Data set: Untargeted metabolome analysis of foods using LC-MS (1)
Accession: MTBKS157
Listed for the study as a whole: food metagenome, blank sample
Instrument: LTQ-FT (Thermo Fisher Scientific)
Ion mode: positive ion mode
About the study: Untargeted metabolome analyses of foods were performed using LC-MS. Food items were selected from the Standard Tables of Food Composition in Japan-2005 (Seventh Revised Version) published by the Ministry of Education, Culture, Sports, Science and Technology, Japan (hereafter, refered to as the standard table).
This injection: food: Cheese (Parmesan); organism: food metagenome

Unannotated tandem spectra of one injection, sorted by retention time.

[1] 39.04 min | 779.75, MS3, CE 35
strong (>30%): 594.089 724.600 745.766
medium (5-30%): 652.393

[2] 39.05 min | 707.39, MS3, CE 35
strong (>30%): 483.925 572.990 641.181 664.602 682.219 683.626 690.403 696.219 696.909
medium (5-30%): 222.290 277.153 323.053 324.382 349.474 405.923 448.152 565.013 583.418 584.120 587.437 618.904 637.435 648.314 649.792 665.487 668.794 672.463 673.722 681.284 692.375 693.181 700.319
weak (<5%): 455.257

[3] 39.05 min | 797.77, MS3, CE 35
strong (>30%): 667.598 716.228 720.583 734.711 748.182 768.700 769.391 772.321 775.621 778.372 785.771 787.295
medium (5-30%): 248.233 507.061 587.381 588.124 618.560 776.808 777.616 781.161 783.317
weak (<5%): 781.770

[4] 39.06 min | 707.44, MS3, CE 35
strong (>30%): 591.669 660.062 665.188 686.895 691.931 696.197
medium (5-30%): 390.734 552.843 554.224 579.147 586.555 588.380 659.059 667.570 694.576

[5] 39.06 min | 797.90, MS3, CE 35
strong (>30%): 380.517 576.974 667.568 742.839 759.862 761.958 781.824 783.473
medium (5-30%): 311.296 371.456 739.118 751.479 780.090

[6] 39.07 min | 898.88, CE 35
strong (>30%): 810.513 811.685 835.429 845.822 862.218 869.382 876.868 881.220
medium (5-30%): 406.179 684.587 739.499 765.727 766.874 767.882 804.948 812.727 816.993 823.859 830.887 833.637 843.890 848.583 857.509 859.182 860.135 861.281 863.067 864.135 864.902 865.681 867.327 872.504 875.088 883.310 885.262 888.362

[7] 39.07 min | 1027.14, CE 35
strong (>30%): 810.601 811.541 835.334 923.521 986.936 994.275 1001.533 1002.323 1006.273 1008.836
medium (5-30%): 739.461 805.066 830.895 857.957 924.904 932.328 945.545 946.263 949.297 952.219 956.235 960.100 960.719 962.339 962.969 971.034 982.296 985.238 989.569 992.033 992.942 995.014 997.926 1000.621 1011.789 1013.799

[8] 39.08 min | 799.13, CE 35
strong (>30%): 406.043 550.568 706.070 734.398 739.504 759.218 760.193 765.191 768.658 769.295 771.663 774.641 777.620 779.107 781.670 782.879 783.746 784.802 786.639 788.823 789.595
medium (5-30%): 407.003 588.243 644.540 647.978 658.451 661.621 667.645 684.415 697.604 701.803 713.501 745.303 755.714 775.478 787.891

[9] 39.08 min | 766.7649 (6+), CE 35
strong (>30%): 751.457 758.306 810.559 811.596 836.646 843.080 862.273 875.093 947.744 1971.396 1985.914
medium (5-30%): 405.832 700.174 713.793 718.844 735.827 749.122 755.431 804.928 805.720 806.978 821.511 837.656 858.562 962.735 1013.262 1045.405 1902.863 1923.172 1952.204 1963.230 1966.537 1977.889 1988.221 1992.041 1996.213

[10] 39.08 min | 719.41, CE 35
strong (>30%): 707.510 709.315
medium (5-30%): 406.016 550.491 648.050 667.966 671.081 684.053 694.480 696.050 701.421 704.226 705.553 706.792 708.700

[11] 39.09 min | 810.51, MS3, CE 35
strong (>30%): 360.444 516.461 522.613 523.488 619.398 697.697 751.380 792.805 798.892
medium (5-30%): 257.154 303.002 456.645 499.437 500.300 534.446 563.432 637.367 681.678 683.669 748.367

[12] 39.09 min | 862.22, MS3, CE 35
strong (>30%): 831.175 838.145
medium (5-30%): 502.421 712.950 755.959 770.039

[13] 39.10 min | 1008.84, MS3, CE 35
strong (>30%): 940.403 960.617 968.248 976.360
medium (5-30%): 357.631 389.453 605.672 760.511 810.709 811.518 812.619 872.412 923.824 997.147
weak (<5%): 414.490 925.128

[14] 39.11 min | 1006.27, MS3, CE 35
strong (>30%): 810.819 899.677 976.039 987.725
medium (5-30%): 321.638 327.995 339.307 664.321 811.641 892.779 991.607
weak (<5%): 933.524

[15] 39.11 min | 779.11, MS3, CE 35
strong (>30%): 656.255 731.559 760.101
medium (5-30%): 391.115 499.839 541.339 566.534 570.472 658.770 734.817 760.797

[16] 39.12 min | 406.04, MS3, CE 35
strong (>30%): 383.073
medium (5-30%): 233.268

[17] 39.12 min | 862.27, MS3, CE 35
strong (>30%): 406.600 577.501 659.275 681.225 758.290 785.841 794.678 803.866 810.637 811.739 817.628 820.856 821.848 825.651 851.233
medium (5-30%): 431.999 460.498 550.453 558.061 570.629 647.903 667.808 671.204 679.340 705.477 713.608 781.844 788.414 790.119 818.545 822.782 824.146 836.784 838.204 839.593 842.248

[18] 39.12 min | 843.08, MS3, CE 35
strong (>30%): 759.914 790.690 810.596
medium (5-30%): 600.186 674.335 727.019 751.652 754.120 755.404 760.788 761.426 788.469 826.122
weak (<5%): 272.406 433.290 596.805 621.873 668.468 736.650 756.289 764.087 778.738 795.542

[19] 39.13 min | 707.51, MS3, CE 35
strong (>30%): 550.713 618.833 635.585 657.115 670.702 675.094 678.501 682.156 692.871 696.039
medium (5-30%): 457.341 573.722 679.422 692.150 694.142 697.049 698.277
weak (<5%): 388.155 532.281 653.933 673.982 697.654

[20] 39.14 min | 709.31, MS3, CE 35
strong (>30%): 595.516 649.093 650.070 669.277 679.679 681.694 688.234 692.114 700.245
medium (5-30%): 223.705 256.449 429.856 526.674 558.548 569.422 570.148 576.554 578.564 593.504 605.980 606.835 607.606 614.789 622.324 647.349 653.481 660.431 665.701 667.571 668.568 675.790 683.560 684.253 690.498 694.504 696.531

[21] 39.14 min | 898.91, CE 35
strong (>30%): 810.592 811.565 864.998 880.973 882.938
medium (5-30%): 588.000 626.314 667.705 739.829 761.844 764.978 770.321 789.211 800.182 803.397 804.015 805.584 815.984 834.209 835.116 845.744 853.221 857.770 859.497 863.414 864.352 866.125 869.532 870.600 872.665 877.114 879.376 881.623 885.081 887.535 888.616

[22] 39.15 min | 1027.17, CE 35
strong (>30%): 810.555 923.568 956.238 960.537 1001.503 1006.378 1008.753
medium (5-30%): 811.673 835.370 857.394 863.366 877.824 909.544 924.887 928.113 932.317 938.537 945.701 947.345 952.140 959.420 962.401 968.122 971.576 981.947 982.927 984.796 989.954 992.071 993.094 994.577 997.565 1002.334 1009.884 1010.825 1011.631

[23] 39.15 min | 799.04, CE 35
strong (>30%): 405.725 713.715 736.770 765.109 768.798 774.942 777.767 778.976 781.768 782.790 783.702 785.003 786.115 788.023
medium (5-30%): 550.370 600.517 654.495 667.452 688.583 690.034 734.577 739.418 742.917 747.425 755.460 757.658 760.229 762.628 763.502 766.657 769.541 770.375 771.028 771.731 776.798 779.865

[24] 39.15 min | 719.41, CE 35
strong (>30%): 707.371 709.393
medium (5-30%): 405.905 667.215 684.381 694.200 695.229 696.862 704.422 708.384 710.592

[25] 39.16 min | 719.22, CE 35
strong (>30%): 707.525 709.333
medium (5-30%): 405.923 550.540 684.049 691.806 694.200 696.359 703.921 704.702 705.449 706.761

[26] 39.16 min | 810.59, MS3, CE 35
strong (>30%): 516.397 697.459 793.558
medium (5-30%): 260.193 261.129 295.157 364.236 434.136 450.803 474.322 500.223 534.607 634.300 651.300 662.618 663.255 679.233 713.365 746.279 749.660 765.635 776.851 777.709 792.543 794.812
weak (<5%): 417.349 447.595 452.232 517.623 547.133 637.561 676.419 694.327 698.809 734.620 736.642

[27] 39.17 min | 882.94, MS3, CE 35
strong (>30%): 303.620 771.283

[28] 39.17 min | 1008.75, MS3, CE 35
strong (>30%): 626.835 738.802 820.620 888.367 907.272 921.715 960.458 971.144 986.510 992.846 997.289
medium (5-30%): 307.486 474.367 633.723 645.469 647.734 775.045 790.952 791.807 799.695 810.822 914.589 923.825 945.729 951.433 958.528 978.351 984.507 985.859

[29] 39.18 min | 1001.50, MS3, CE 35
strong (>30%): 647.987 794.406 859.649 982.326
medium (5-30%): 284.371 447.536 451.431 525.095 650.353 667.420 668.499 669.406 738.857 750.640 762.027 810.663 811.461 833.717 840.135 915.397 924.008 983.352 992.812
weak (<5%): 304.127 868.583

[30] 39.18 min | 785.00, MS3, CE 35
strong (>30%): 754.174 760.802
medium (5-30%): 295.620 547.058 656.591 667.650
weak (<5%): 694.940
